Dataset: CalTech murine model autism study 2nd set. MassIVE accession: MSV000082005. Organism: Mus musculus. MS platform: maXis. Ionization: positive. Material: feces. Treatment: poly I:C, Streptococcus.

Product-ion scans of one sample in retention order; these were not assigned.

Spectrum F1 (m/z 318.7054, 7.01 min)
strong (>30%): 307.1991
medium (5-30%): 97.9911 109.1054 131.0838 145.1027 159.1187 161.1332 171.1218 184.1212 187.1485 201.1617 230.1517 233.1529 239.1584 248.1595 257.1660 266.1739 286.6820 295.6953 304.6921 305.2039 307.6992 308.2040 308.6958 309.1865 316.2066 316.7009 318.7084

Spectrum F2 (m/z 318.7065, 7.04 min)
strong (>30%): 307.1965
medium (5-30%): 85.0998 92.0550 93.0690 97.9897 107.0825 131.0882 133.0177 135.0814 137.1347 149.1124 161.1338 176.1496 202.1315 205.0751 239.1550 246.9850 248.1615 284.1807 292.0819 294.6811 295.6818 304.6927 305.2516 307.3695 307.6963 316.2012 316.7043

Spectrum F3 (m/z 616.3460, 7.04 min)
strong (>30%): 286.0676 313.2735 616.3488
medium (5-30%): 140.0679 141.0658 147.1153 188.0914 204.0856 207.0062 282.2797 287.0631 332.1627 514.2954 532.3033 533.3092 575.3000 580.3395 596.3152 598.3261 598.3634 598.6476 599.3299 613.3641 614.3276 614.4340 614.4820
weak (<5%): 126.0219 183.1145

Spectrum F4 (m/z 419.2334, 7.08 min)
strong (>30%): 386.1994 401.2208 419.2299
medium (5-30%): 118.0884 119.0846 144.0599 174.0898 191.1003 200.2517 228.9780 239.9428 255.7413 271.8763 304.1551 310.2068 311.7265 315.1441 322.9732 325.1280 357.1584 358.7500 361.1647 371.1797 373.2219 385.1870 389.1956 402.2242 417.2589

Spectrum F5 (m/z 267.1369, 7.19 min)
strong (>30%): 118.9217 136.9306 154.9417 172.9527 190.9648 228.9787
medium (5-30%): 119.9560 167.0466 176.9837 192.9550 210.9660 212.9912 213.0874 213.9898 214.9684 230.0860 238.1075 246.8106 246.9858 247.1174 250.2228 255.7709 256.1243 264.8236 264.8611 265.1150 265.1407 265.3040

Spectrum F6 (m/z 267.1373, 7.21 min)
strong (>30%): 118.9202 136.9318 154.9414 172.9515 190.9624 192.9547 210.9697 228.9761 265.1351
medium (5-30%): 96.0750 97.0995 113.1325 133.1031 146.0970 162.9458 163.1972 176.9422 188.9196 191.1398 194.9660 197.9819 211.9428 213.1462 214.9522 236.1035 245.0785 246.9863

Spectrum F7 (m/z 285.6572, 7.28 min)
strong (>30%): 86.0975 136.9308 184.0761 198.9530 246.9891 268.2961 269.3028 276.8722 277.1546 280.0248
medium (5-30%): 79.0572 85.1002 99.1174 135.0815 140.1147 156.0390 186.9676 198.2105 210.9679 228.9809 240.1029 241.1927 264.7149 267.7937 267.8985 276.8982 277.0984 279.0938

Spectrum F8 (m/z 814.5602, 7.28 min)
strong (>30%): 518.3220
medium (5-30%): 104.1070 459.2487 460.2515 519.3269
weak (<5%): 146.9825 173.1254 184.0708 313.2695 314.2779 461.2549 496.3401 520.3265 552.5206

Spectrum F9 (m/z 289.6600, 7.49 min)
strong (>30%): 104.1053 184.0745 214.9394 240.1045 241.1079 256.0047
medium (5-30%): 93.0700 106.0681 111.1127 121.1019 130.0832 136.9564 151.0068 153.0016 154.9423 165.0304 169.0426 169.0792 170.9090 201.9320 211.1236 213.0691 226.9407 246.9874 247.0897 257.1285 258.0029 276.1343

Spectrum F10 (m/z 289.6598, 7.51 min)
strong (>30%): 121.1037 143.0116 184.0680 197.1879 237.1602 240.1038 241.1043 247.1232 255.9974 257.0741 265.1319 269.9629 280.1341 281.1595 288.1526
medium (5-30%): 104.1096 107.0874 135.1164 152.1515 192.0708 214.9383 231.9742 253.0173 254.9255 261.0176 264.8777 276.1400 277.1215

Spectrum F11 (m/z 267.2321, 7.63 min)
strong (>30%): 267.2309
medium (5-30%): 124.9907 163.1434 172.9148 191.0610 194.9875 203.1062 214.9432 220.0654 222.1153 225.1821 253.7691 261.1349 261.9975
weak (<5%): 87.0449 125.1008 184.0679 209.1348 210.1705 233.9805 253.7946 263.9731

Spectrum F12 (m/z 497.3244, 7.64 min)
strong (>30%): 497.3241
medium (5-30%): 184.0714 339.2884 455.3570 495.3416
weak (<5%): 84.0834 97.1038 98.9850 109.1021 135.1144 137.1297 154.9460 173.0325 183.1166 185.0779 203.1261 207.1716 227.0918 241.9702 243.1870 261.1879 368.3341 393.3163 456.3519 494.2929 494.3213 494.3583 495.2956

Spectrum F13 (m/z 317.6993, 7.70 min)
strong (>30%): 294.6823 306.1918 306.6901 315.1975 315.6872
medium (5-30%): 98.9836 112.9916 121.1011 165.0572 174.0833 178.7827 194.0593 200.1076 210.1366 216.1279 275.1449 281.2428 284.1680 296.1786 303.6850 304.1866 306.0811 307.1957 308.0771 309.0143 309.1510 315.1289 316.1948

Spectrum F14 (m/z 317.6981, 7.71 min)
strong (>30%): 306.1907 306.6926 315.1994
medium (5-30%): 80.8860 123.1157 149.1307 175.0267 211.0627 225.2301 228.1261 238.0656 238.1448 247.1543 256.1585 256.2664 265.1650 275.2747 282.1609 283.8426 286.1753 290.2249 294.6874 303.6894 304.1844 306.3342 307.2011 315.6896 317.6969

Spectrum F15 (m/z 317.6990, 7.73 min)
strong (>30%): 265.1653 294.6872 306.1910 315.1961
medium (5-30%): 98.9944 121.1019 155.0397 184.0721 187.1512 191.0588 191.1762 223.0701 228.1714 233.1435 233.1620 247.1538 256.1582 264.1539 267.1573 281.1414 285.1926 285.6903 295.1899 297.0093 303.6880 306.6954 307.1615 315.6987

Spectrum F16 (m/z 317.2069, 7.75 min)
strong (>30%): 284.1670 306.1896 306.6902 315.1925 317.2084
medium (5-30%): 83.0842 137.9255 174.9934 175.1501 201.9730 210.9725 212.1017 248.1482 249.0940 256.1545 271.1087 279.1355 281.9576 283.1674 285.0032 285.2961 291.0947 295.0930 297.3651 299.2526 303.6899 315.3094 315.6970

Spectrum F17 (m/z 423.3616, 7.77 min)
strong (>30%): 423.3673
medium (5-30%): 86.0990 121.1022 131.0856 133.0989 135.1195 157.0984 161.1302 162.1377 190.1682 191.1067 191.1788 194.1578 201.1622 203.1804 207.1771 213.1647 229.1949 297.2394 302.6795 331.2327 354.2055 401.2621 402.7635 414.2234 421.2388 421.3401 421.3802

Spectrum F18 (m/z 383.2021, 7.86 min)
strong (>30%): 383.2077
medium (5-30%): 97.0661 221.1235 333.1031 336.3318 337.3280 341.1598 363.2173 381.3429
weak (<5%): 75.0464 93.0711 145.1014 153.0506 154.9994 162.0591 165.0462 191.1056 202.1208 235.2431 271.2436 276.0369 281.1327 283.2571 310.2506 319.7919 327.1392 359.1364 370.1331

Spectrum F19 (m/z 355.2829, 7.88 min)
strong (>30%): 355.2801
weak (<5%): 77.0041 104.0600 112.0846 135.1184 143.0854 163.0776 174.8798 176.8896 195.0218 208.0070 210.0179 216.0902 233.0774 245.2248 246.9582 263.2297 281.1079 295.1904 295.2274 297.1363 299.2290 320.9648 331.2890 346.6792 348.9904 349.3011 353.1553

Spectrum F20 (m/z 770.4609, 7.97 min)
strong (>30%): 145.0632 520.3807 623.4051 752.4574 753.4715 770.4662
medium (5-30%): 167.0720 179.0697 184.0746 185.1412 231.0416 249.1545 319.2261 325.2806 327.0972 349.2914 362.1727 411.3559 417.6525 462.3424 471.3465 474.2425 475.2018 597.3975 624.3995 677.4278 709.6136 767.5042

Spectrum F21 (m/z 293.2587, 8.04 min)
strong (>30%): 293.2581
medium (5-30%): 252.2307
weak (<5%): 91.0366 107.0594 113.1334 118.0770 136.9322 137.0706 152.1402 168.9498 169.1433 182.1878 184.2048 197.0036 205.0020 207.1507 210.2230 228.9498 248.0379 253.2305 261.2160 265.2666 277.2529

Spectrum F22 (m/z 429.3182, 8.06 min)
strong (>30%): 429.3193
medium (5-30%): 115.0360 427.2942 427.3304 427.3697
weak (<5%): 86.0385 95.0526 116.0648 147.1143 167.0733 181.1609 211.1462 231.1396 235.1632 243.1529 279.2276 283.1280 285.1496 295.1689 323.0471 324.2333 334.6634 338.2871 381.3105 409.8049 426.3629 427.2652 427.4100

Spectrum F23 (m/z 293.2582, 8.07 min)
strong (>30%): 293.2588
medium (5-30%): 252.2343
weak (<5%): 84.0890 96.0850 118.9187 149.1251 151.0898 154.9435 164.9827 190.9648 200.9726 201.0835 207.1598 210.9679 211.2203 212.1897 216.0908 217.0685 232.0120 246.9881 253.2297 263.1151 264.9944 274.9764 279.1866 279.2335 280.6920 286.0033

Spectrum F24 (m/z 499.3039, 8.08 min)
strong (>30%): 327.2887
medium (5-30%): 98.9833 155.0088 328.2935 481.2962 496.3171 497.3311 497.3524
weak (<5%): 81.0694 83.0858 95.0839 106.0192 109.1002 155.0991 156.0144 156.0800 173.0186 184.0556 184.0701 324.2935 327.3324 329.2971 339.2930 455.3550 463.2808 464.2787 482.2948 497.2817

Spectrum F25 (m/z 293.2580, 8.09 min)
strong (>30%): 293.2582
medium (5-30%): 252.2309
weak (<5%): 133.1034 149.1301 163.1467 177.1645 198.2238 203.0721 210.9720 212.9947 217.1781 223.0032 227.1310 228.9658 231.0167 234.1956 239.0996 246.9307 252.1951 253.0772 253.2297 254.2375 273.8838 282.1347 283.6886 284.1104

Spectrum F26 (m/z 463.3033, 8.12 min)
strong (>30%): 463.3016
weak (<5%): 81.0712 120.0874 123.0774 123.1151 124.1073 127.1096 151.0748 155.0101 183.0429 191.1044 249.1526 299.1247 306.2193 337.1560 337.2713 338.2719 341.1779 377.1927 389.3253 391.2173 417.3672 427.3154 428.3246 445.2796 445.3441 460.3947 461.3426

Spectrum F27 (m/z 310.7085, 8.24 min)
strong (>30%): 240.1644 249.1676 292.2625 299.2000 299.7005 308.2069
medium (5-30%): 97.9912 109.1008 211.1390 231.1575 258.1717 287.6892 293.2672 296.6971 297.2009 300.2045 308.7095
weak (<5%): 81.0678 97.1003 121.1014 133.1064 139.1123 147.1124 222.1530 267.1837 290.1948 308.6664 310.7088

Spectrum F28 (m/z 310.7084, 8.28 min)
strong (>30%): 240.1644 299.2004
medium (5-30%): 191.1782 231.1594 249.1688 258.1731 287.6929 292.2620 293.2653 296.6971 297.1967 299.7011 308.2051 308.7086
weak (<5%): 81.0709 93.0680 97.9917 115.9872 119.0829 123.1173 147.1140 232.1632 239.1563 283.2407 290.6993 295.1639 309.1297 310.7080

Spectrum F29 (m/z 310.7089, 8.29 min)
strong (>30%): 240.1627 299.2012 299.7046 308.2070
medium (5-30%): 97.9907 109.0998 116.0020 119.0846 121.1016 149.1299 211.1424 231.1559 249.1672 278.6914 287.6942 292.2628 296.6928 300.2050 308.7063 310.7096
weak (<5%): 133.1027 147.1132 157.0264 189.1618 258.1671 299.1472 300.7003 308.1524

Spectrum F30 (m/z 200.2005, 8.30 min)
strong (>30%): 83.0869 84.0787 114.9689 130.0618 131.0844 133.9693 143.0853 157.1088 158.9452 159.1222 182.8675 184.2270
medium (5-30%): 183.2261
